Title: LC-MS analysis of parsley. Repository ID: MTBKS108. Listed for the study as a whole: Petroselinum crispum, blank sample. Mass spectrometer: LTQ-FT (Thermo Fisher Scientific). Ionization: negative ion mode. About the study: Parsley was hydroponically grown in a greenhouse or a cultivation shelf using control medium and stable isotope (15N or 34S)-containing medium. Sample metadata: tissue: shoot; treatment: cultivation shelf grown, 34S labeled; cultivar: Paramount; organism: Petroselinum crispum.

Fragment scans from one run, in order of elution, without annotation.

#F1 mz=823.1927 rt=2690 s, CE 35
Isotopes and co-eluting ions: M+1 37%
269.206 7
367.236 43
368.184 29
410.890 58
411.970 35
545.290 14
554.520 13
563.254 19
588.490 7
605.068 7
647.306 7
733.398 8
779.169 14
780.438 100

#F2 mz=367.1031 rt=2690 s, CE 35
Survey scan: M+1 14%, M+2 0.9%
116.895 4
118.940 100
163.010 79

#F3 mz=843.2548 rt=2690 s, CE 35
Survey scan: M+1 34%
367.272 17
411.183 38
664.507 5
665.409 21
667.597 8
675.001 4
699.566 6
781.537 7
782.570 7
783.373 4
799.388 7
807.519 8
825.534 100
826.612 13

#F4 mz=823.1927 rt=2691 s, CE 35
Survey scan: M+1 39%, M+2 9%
367.121 27
368.137 9
411.036 46
411.963 16
524.303 11
554.271 15
563.238 48
666.860 9
761.479 9
778.990 16
780.410 100
788.059 10
805.370 14
806.559 8

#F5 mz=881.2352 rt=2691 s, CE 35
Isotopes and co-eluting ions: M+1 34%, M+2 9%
447.438 26
481.300 16
563.006 25
608.388 14
665.231 14
732.482 21
749.679 23
750.721 43
795.433 22
821.461 17
836.476 14
837.733 15
849.792 29
863.484 100

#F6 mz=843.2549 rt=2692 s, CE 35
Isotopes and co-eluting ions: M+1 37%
367.227 48
411.057 58
487.531 13
505.503 22
506.242 18
665.295 25
666.464 13
667.611 11
714.307 11
757.343 13
765.842 13
799.090 32
825.524 100
826.550 41

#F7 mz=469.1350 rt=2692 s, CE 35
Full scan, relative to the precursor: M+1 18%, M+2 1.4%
160.996 2
162.935 7
305.191 5
325.110 100
367.228 20
407.299 5

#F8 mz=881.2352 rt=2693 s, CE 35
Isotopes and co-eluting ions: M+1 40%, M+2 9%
463.280 38
480.299 48
481.379 52
519.264 29
525.694 77
600.379 31
602.470 97
749.468 30
792.606 87
821.351 100
835.673 30
849.136 45
862.343 41
863.497 89

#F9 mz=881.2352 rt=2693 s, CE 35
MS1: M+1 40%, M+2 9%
399.233 33
417.329 30
538.289 30
702.482 51
706.484 86
710.515 80
750.775 33
751.996 71
796.160 100
819.639 62
820.469 41
837.933 87
849.372 57
864.396 37

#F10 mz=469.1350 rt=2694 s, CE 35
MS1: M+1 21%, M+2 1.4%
161.003 2
163.035 6
305.090 5
325.094 100
367.176 25
407.277 4

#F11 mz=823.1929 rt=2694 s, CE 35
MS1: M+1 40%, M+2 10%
268.989 6
278.103 3
411.783 8
413.320 2
546.035 3
563.300 5
564.324 8
606.329 3
681.224 2
733.385 2
781.367 100
789.178 3
793.188 3
807.438 2

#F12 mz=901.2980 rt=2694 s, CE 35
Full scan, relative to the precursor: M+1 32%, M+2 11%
439.355 24
521.595 58
559.420 60
585.806 49
665.263 71
682.508 26
687.552 40
779.558 18
813.018 20
815.160 55
840.420 44
857.683 100
882.416 60
883.843 58

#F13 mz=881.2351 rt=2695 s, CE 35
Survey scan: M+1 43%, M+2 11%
357.401 34
389.107 19
400.009 41
459.511 37
462.190 100
481.301 74
519.509 26
595.379 50
691.575 25
718.311 19
749.245 76
774.650 22
849.707 72
863.060 42

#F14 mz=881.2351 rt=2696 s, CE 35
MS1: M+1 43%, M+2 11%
479.356 17
594.905 20
659.937 17
705.483 19
706.424 18
749.159 23
793.016 18
794.573 15
796.356 19
820.435 19
821.417 14
837.038 100
838.179 42
863.468 18

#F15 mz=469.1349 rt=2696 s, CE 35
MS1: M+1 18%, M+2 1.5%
161.059 3
163.042 7
305.241 4
325.128 100
367.149 23
407.251 5

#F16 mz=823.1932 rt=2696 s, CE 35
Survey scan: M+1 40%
366.967 2
410.959 5
545.513 3
563.190 8
649.550 3
677.326 3
697.776 2
703.302 3
737.547 2
739.718 4
755.517 4
781.344 100
789.223 4
807.271 4

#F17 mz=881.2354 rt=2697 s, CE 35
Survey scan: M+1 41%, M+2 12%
349.008 48
399.092 42
417.192 57
525.284 82
749.422 52
752.216 64
777.556 60
796.002 57
820.497 50
821.438 55
837.328 75
838.309 89
850.278 100
863.439 41

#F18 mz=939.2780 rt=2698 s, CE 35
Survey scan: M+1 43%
484.212 24
526.060 19
527.307 23
575.419 28
617.476 58
631.115 29
727.316 100
762.942 24
775.546 76
776.649 43
895.505 94
903.620 24
920.618 69
921.369 23

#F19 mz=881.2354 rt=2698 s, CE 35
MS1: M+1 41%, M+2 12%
417.204 14
418.444 17
469.450 17
506.356 15
631.483 17
707.498 18
720.774 15
721.571 32
765.003 39
796.137 18
823.643 30
838.396 100
839.332 18
865.305 68

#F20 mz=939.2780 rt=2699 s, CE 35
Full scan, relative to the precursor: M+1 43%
301.164 18
381.120 23
442.343 18
545.201 15
617.294 14
632.465 24
763.411 63
764.792 15
777.675 44
819.641 11
878.904 36
895.697 100
921.256 23
922.399 67

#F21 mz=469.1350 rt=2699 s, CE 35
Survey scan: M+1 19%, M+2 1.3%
160.969 2
162.966 7
305.191 5
325.127 100
326.163 15
367.156 22
368.215 4
407.181 5

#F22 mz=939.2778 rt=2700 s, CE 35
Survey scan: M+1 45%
279.106 21
643.051 23
668.286 14
751.239 52
757.403 13
763.473 100
789.641 25
852.992 15
853.652 32
877.300 16
894.680 87
895.584 60
920.279 32
921.166 53

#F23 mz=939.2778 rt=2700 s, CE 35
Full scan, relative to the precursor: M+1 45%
469.174 41
479.080 22
525.253 14
531.097 20
605.240 14
651.264 18
703.754 17
739.788 15
763.453 48
853.026 19
880.246 15
895.373 100
896.477 25
902.696 24

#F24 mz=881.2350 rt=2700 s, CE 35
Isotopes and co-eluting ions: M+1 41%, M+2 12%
464.909 27
482.451 19
675.159 15
706.583 26
707.614 17
711.559 17
721.339 100
750.340 23
795.653 20
833.022 32
839.022 69
847.482 28
864.353 51
865.242 68

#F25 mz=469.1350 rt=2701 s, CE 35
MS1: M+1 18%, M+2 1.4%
160.965 2
163.007 7
305.220 5
325.105 100
326.221 24
367.197 18
368.265 6
407.248 4

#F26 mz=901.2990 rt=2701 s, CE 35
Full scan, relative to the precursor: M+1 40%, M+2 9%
449.517 28
489.584 13
497.243 18
600.744 19
662.523 22
762.756 13
778.737 19
838.633 15
839.556 16
856.682 14
857.569 26
858.529 38
882.843 72
883.574 100

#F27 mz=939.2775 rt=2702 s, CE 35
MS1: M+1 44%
483.978 37
484.995 21
509.491 17
525.279 27
631.391 20
719.392 17
747.520 55
763.019 62
763.642 100
764.526 49
854.232 64
854.834 28
896.223 75
922.451 92

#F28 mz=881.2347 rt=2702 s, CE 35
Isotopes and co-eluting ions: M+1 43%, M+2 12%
556.541 16
609.152 22
610.382 16
703.465 15
717.542 26
721.332 100
747.517 15
797.257 25
810.163 24
838.710 32
839.403 68
851.405 25
864.743 71
865.672 26

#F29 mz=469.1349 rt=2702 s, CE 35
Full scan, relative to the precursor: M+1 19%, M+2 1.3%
163.046 7
305.168 5
325.147 100
326.232 13
367.125 22
368.257 3
407.184 4

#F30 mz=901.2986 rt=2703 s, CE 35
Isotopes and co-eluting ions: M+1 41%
442.387 12
589.158 46
664.493 13
665.319 28
678.516 10
681.948 42
683.527 17
707.285 26
747.267 16
841.619 100
855.622 24
856.653 14
882.414 43
883.604 39

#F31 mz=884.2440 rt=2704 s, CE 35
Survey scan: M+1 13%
472.388 22
565.322 24
678.372 52
707.433 30
717.283 20
721.639 39
722.594 45
753.125 23
761.241 15
798.150 29
840.242 100
851.679 24
865.206 47
866.356 19

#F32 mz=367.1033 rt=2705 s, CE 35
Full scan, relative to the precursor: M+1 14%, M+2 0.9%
118.946 100
119.952 63
162.954 76
163.977 47
204.103 4

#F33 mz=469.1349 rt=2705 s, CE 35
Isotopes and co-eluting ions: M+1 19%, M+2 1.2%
161.028 2
163.084 7
164.065 4
305.174 3
306.136 4
325.180 52
326.160 100
327.122 31
367.141 8
368.186 27
369.282 7
408.178 6

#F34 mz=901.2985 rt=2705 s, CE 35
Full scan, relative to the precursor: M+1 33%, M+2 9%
379.669 6
626.373 39
629.483 8
666.646 10
723.377 5
763.465 19
768.579 16
841.659 13
842.647 60
857.487 28
883.708 20
884.654 100

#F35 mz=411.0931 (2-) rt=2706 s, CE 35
367.156 100

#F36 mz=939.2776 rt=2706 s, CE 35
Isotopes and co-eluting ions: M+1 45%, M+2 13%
450.363 29
563.393 26
763.725 39
764.359 67
765.427 72
778.671 21
779.302 19
806.459 21
853.055 31
897.484 100
904.499 18
905.665 24
922.705 26
923.391 39

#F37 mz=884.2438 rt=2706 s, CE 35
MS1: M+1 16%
503.561 34
643.085 30
689.268 43
691.386 29
708.491 27
721.481 100
763.195 24
786.716 26
794.756 50
809.603 52
840.478 28
851.389 34
854.023 92
865.499 63

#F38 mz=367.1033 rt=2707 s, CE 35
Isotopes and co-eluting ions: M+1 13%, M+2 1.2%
116.952 3
118.966 100
120.037 49
162.949 78
163.978 43
202.851 2

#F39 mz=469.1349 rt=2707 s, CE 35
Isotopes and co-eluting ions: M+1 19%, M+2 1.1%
161.102 2
162.995 7
163.969 6
305.142 4
306.179 6
307.154 3
325.196 56
326.169 100
327.223 51
367.229 7
368.185 23
369.232 13
408.160 5
409.286 3

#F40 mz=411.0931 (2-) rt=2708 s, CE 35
367.120 100

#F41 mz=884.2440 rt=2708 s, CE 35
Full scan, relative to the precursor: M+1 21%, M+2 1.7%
429.009 26
545.410 28
561.336 36
631.311 29
712.430 23
721.264 100
739.503 37
766.559 61
776.628 27
808.336 46
830.344 40
840.301 38
852.517 48
865.466 96

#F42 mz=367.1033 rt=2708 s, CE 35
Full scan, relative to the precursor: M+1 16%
116.951 3
118.944 100
119.987 45
162.958 70
164.071 30
202.911 5
308.029 2

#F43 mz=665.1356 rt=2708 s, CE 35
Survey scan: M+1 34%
489.306 3
621.332 100

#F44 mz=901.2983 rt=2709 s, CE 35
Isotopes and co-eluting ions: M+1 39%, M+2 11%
608.049 63
666.441 58
720.615 57
741.462 37
747.361 85
780.647 48
797.674 50
816.386 24
821.840 55
857.585 100
858.595 90
859.737 35
861.330 38
884.555 35

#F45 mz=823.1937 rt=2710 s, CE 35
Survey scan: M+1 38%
367.278 48
375.284 100
499.529 36
563.480 22
589.490 25
647.034 25
664.819 20
665.578 25
669.264 20
701.530 56
702.381 51
763.249 31
791.789 25
804.481 26

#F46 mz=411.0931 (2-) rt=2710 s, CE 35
367.150 100

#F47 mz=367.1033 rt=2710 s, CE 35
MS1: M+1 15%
116.975 3
118.942 100
163.042 85
202.961 2
307.091 4

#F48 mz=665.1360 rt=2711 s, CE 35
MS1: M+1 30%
489.312 6
620.555 13
621.291 100
647.515 5

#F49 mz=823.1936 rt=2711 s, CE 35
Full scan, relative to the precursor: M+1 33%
417.480 21
435.192 22
501.495 7
547.376 17
625.439 19
663.400 7
701.475 100
703.608 14
751.465 23
762.172 23
778.935 31
787.446 11
804.487 23
805.434 10

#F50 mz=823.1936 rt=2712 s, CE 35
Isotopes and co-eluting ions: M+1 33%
529.139 38
545.701 21
547.514 9
629.338 12
647.713 6
701.373 100
702.730 54

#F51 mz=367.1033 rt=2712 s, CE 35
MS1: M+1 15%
116.953 4
118.971 100
160.954 2
162.947 80
202.924 2
307.082 3

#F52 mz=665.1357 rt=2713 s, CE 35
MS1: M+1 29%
489.476 3
620.558 18
621.279 100
647.197 4

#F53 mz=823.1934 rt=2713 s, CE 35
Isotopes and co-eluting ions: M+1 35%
316.862 7
485.232 19
505.364 8
627.391 9
646.640 9
701.305 100
717.352 12
763.275 9
779.308 7
790.286 23
791.323 12
792.176 12
804.409 11
805.371 9

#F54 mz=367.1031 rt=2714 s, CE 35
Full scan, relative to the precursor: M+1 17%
117.053 2
119.038 100
162.961 73
202.939 4
307.205 6

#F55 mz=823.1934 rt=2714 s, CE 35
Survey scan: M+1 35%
269.137 59
547.533 32
548.322 53
603.861 34
647.633 92
648.523 32
701.409 93
702.518 78
719.349 70
736.165 65
736.768 100
763.465 96
780.626 86
787.548 60

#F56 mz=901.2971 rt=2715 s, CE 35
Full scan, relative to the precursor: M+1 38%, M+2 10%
402.150 46
457.103 100
566.302 40
654.588 55
725.487 62
726.325 54
776.703 40
780.321 72
816.098 71
857.529 48
858.555 44
871.297 38
883.204 52
884.663 92

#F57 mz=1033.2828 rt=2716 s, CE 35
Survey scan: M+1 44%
621.074 15
736.500 4
857.926 16
869.307 8
889.372 15
891.664 25
933.535 5
944.290 28
983.147 4
1013.287 7
1015.357 100

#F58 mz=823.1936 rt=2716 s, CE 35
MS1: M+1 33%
522.138 10
563.360 40
661.484 40
688.090 10
701.282 44
702.382 100
723.195 11
779.604 12
780.395 14
790.972 10
792.417 12
795.588 18
805.822 49
806.542 12

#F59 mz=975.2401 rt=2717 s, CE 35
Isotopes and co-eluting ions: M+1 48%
367.240 84
411.032 70
563.226 13
667.541 16
781.649 9
799.523 56
800.475 27
915.785 8
930.982 18
939.594 14
944.596 7
945.625 10
957.598 100
958.572 37

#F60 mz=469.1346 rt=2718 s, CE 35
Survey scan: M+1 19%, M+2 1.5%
163.070 7
305.132 4
325.189 100
367.172 24
407.239 4

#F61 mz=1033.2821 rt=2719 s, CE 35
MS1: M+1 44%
533.224 26
621.160 49
723.392 43
856.829 68
857.572 100
942.494 17
944.639 16
961.521 26
988.440 23
989.296 31
991.568 19
1001.806 41
1012.973 65
1015.717 50

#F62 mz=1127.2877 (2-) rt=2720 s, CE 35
413.322 7
563.319 100
951.633 3
1083.994 3

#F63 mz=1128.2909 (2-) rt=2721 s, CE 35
563.229 100

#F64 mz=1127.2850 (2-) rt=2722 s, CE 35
563.495 100

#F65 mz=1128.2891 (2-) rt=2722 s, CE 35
563.265 100

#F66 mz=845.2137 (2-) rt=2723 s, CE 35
345.372 9
489.888 7
507.499 19
651.562 7
665.495 16
667.463 6
668.428 13
669.589 42
683.566 15
709.663 9
783.501 13
809.576 10
826.557 73
827.463 100

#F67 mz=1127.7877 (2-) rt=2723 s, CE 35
563.241 100

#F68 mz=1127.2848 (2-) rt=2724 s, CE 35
563.374 100
645.767 10
1035.315 11

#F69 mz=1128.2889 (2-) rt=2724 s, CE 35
563.260 100

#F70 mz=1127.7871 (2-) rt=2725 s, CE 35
563.217 100

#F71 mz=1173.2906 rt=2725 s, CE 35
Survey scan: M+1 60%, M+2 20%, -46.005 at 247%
358.945 71
380.147 59
525.346 100
565.176 54
566.278 37
677.654 64
887.701 23
902.050 37
942.409 99
978.994 40
1015.425 17
1152.885 63
1153.547 26
1154.216 33

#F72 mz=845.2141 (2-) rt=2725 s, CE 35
345.566 5
507.364 13
651.572 3
663.655 3
664.587 2
665.575 19
668.641 13
669.498 23
682.659 2
683.632 5
785.547 3
809.629 5
826.564 53
827.650 100

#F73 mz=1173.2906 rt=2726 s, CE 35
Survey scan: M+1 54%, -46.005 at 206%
564.268 22
607.547 21
841.558 8
892.189 53
988.385 16
1140.559 45
1142.063 22
1150.706 100

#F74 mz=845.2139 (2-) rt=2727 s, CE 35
507.387 20
621.487 6
664.564 11
665.571 15
666.633 6
668.340 20
669.456 31
683.599 16
765.382 7
782.524 6
783.627 6
785.601 10
826.653 75
827.529 100

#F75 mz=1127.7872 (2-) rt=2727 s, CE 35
563.211 100

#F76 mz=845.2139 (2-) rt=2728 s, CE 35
563.217 100
1126.379 5
1127.060 64

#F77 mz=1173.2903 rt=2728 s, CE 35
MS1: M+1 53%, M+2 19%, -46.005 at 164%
775.506 10
790.219 16
1153.923 100

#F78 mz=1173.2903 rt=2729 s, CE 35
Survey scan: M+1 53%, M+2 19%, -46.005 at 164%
635.463 36
875.334 55
997.297 49
1154.054 100
1155.545 82

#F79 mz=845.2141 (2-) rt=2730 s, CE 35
563.244 100
1126.914 76

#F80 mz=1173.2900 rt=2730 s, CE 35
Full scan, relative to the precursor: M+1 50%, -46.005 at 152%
862.213 94
942.159 16
1080.218 14
1153.953 50
1155.008 36
1156.674 100

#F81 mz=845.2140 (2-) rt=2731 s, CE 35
563.257 100
1126.921 77

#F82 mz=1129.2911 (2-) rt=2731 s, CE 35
563.466 100
564.291 44
565.272 13
597.708 24

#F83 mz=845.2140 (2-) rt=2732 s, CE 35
563.224 100
564.278 8
827.570 3
1126.231 3
1126.902 82
1127.959 13

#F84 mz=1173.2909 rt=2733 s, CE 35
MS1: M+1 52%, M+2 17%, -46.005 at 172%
563.624 39
565.078 15
596.064 3
609.511 38
772.126 6
859.944 7
1154.182 100
1156.303 19

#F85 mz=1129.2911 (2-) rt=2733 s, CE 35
431.238 4
432.188 2
563.246 96
564.241 100
565.336 7
956.776 2
1111.375 3

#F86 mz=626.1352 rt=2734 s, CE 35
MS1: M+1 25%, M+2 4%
202.937 5
460.969 11
563.269 100
581.933 5

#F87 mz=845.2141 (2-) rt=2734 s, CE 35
507.544 3
563.242 100
564.336 42
827.524 7
1126.903 42
1127.933 82

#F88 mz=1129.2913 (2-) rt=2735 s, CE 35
430.991 4
432.092 5
563.489 96
564.302 100
565.386 31
679.368 3
953.535 12
1085.784 6
1111.765 14

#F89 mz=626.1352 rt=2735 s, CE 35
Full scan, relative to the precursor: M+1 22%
189.065 3
563.304 100
581.480 3

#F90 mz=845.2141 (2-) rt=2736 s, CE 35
563.271 100
564.339 22
669.510 2
827.548 4
1126.888 78
1127.924 25

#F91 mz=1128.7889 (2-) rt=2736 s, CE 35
563.226 100
564.318 79
